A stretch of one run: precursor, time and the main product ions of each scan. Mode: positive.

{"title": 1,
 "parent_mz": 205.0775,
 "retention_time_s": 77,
 "mass": [84.9599, 163.0293, 116.9506, 181.0437, 161.0114, 160.9935, 163.9354, 97.9872, 168.9821, 102.9716],
 "y": [100.0, 34.8, 32.4, 28.8, 28.1, 15.6, 14.6, 13.6, 13.6, 12.2]}

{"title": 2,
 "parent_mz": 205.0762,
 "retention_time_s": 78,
 "mass": [84.9596, 181.0408, 163.0321, 145.0199, 131.9473, 195.9781, 162.0096, 150.0111, 181.0128, 86.9575],
 "y": [100.0, 85.7, 55.0, 23.2, 17.1, 16.8, 16.1, 15.0, 15.0, 13.9]}

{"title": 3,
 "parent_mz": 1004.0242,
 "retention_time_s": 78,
 "mass": [943.9931, 944.9842, 945.0355, 84.9588, 904.6318, 277.9408, 646.6794, 841.8177, 557.7778, 942.8533],
 "y": [100.0, 41.7, 24.6, 17.7, 17.0, 16.3, 14.1, 13.4, 11.6, 11.6]}

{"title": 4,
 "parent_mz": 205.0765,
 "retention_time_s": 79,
 "mass": [84.9597, 163.0278, 181.0366, 118.9437, 147.0220, 179.0042, 161.9713, 117.9265, 144.9998, 98.9907],
 "y": [100.0, 56.5, 38.0, 25.0, 12.1, 12.1, 11.3, 9.3, 9.1, 8.1]}

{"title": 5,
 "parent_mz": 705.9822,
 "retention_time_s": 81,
 "mass": [644.0134, 602.0176, 301.1331, 626.3386, 250.9124, 369.3014, 522.0107, 536.9161, 645.4980, 267.9406],
 "y": [100.0, 24.7, 17.1, 14.9, 12.7, 11.3, 11.3, 10.9, 10.5, 10.2]}

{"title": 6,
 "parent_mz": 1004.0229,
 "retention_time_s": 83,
 "mass": [943.9953, 944.9990, 922.0215, 359.2604, 507.3992, 712.6979, 446.8963, 871.8588, 823.3494, 944.5120],
 "y": [100.0, 21.9, 15.0, 14.6, 13.8, 13.0, 12.6, 12.6, 12.2, 12.2]}

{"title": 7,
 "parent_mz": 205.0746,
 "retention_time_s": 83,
 "mass": [84.9609, 145.0201, 163.0134, 181.0420, 143.9980, 181.9520, 145.9297, 99.9391, 118.9428, 132.0835],
 "y": [100.0, 58.3, 35.2, 34.8, 31.5, 27.1, 17.2, 16.8, 16.5, 15.0]}

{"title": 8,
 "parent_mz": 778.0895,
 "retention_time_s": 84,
 "mass": [694.0007, 736.0223, 583.7986, 280.9491, 163.0002, 546.8517, 676.2979, 364.2786, 436.9993, 737.0507],
 "y": [100.0, 25.7, 18.0, 17.0, 16.5, 16.5, 16.5, 16.0, 15.1, 14.6]}

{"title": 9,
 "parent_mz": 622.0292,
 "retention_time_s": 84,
 "mass": [622.0305, 540.0068, 331.9541, 267.9456, 477.9934, 243.9388, 289.9436, 246.9224, 413.9772, 227.9283],
 "y": [100.0, 10.0, 4.3, 4.2, 2.9, 2.8, 2.5, 2.4, 2.4, 2.4]}

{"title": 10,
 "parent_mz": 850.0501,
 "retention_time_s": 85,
 "mass": [808.0008, 227.9251, 299.9274, 809.0027, 320.9152, 247.9280, 805.5418, 195.1039, 248.9235, 810.0068],
 "y": [100.0, 24.2, 22.3, 14.5, 12.8, 8.8, 8.8, 8.6, 8.0, 7.6]}

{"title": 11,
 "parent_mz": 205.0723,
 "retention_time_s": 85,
 "mass": [84.9598, 181.0410, 163.0207, 141.9814, 145.0173, 136.9564, 143.9948, 186.9642, 182.0421, 146.9589],
 "y": [100.0, 40.7, 13.6, 11.9, 11.4, 10.9, 10.7, 10.2, 9.9, 9.0]}

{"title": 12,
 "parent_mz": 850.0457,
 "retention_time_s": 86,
 "mass": [808.0030, 809.0145, 850.0422, 808.3499, 700.2969, 719.3205, 810.0103, 227.0879, 623.0179, 185.9475],
 "y": [100.0, 32.4, 18.4, 11.1, 10.7, 10.0, 10.0, 9.3, 9.1, 8.9]}

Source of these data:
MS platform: maXis 4G
Run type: blank
Project: Nobel twin study blood plasma
MassIVE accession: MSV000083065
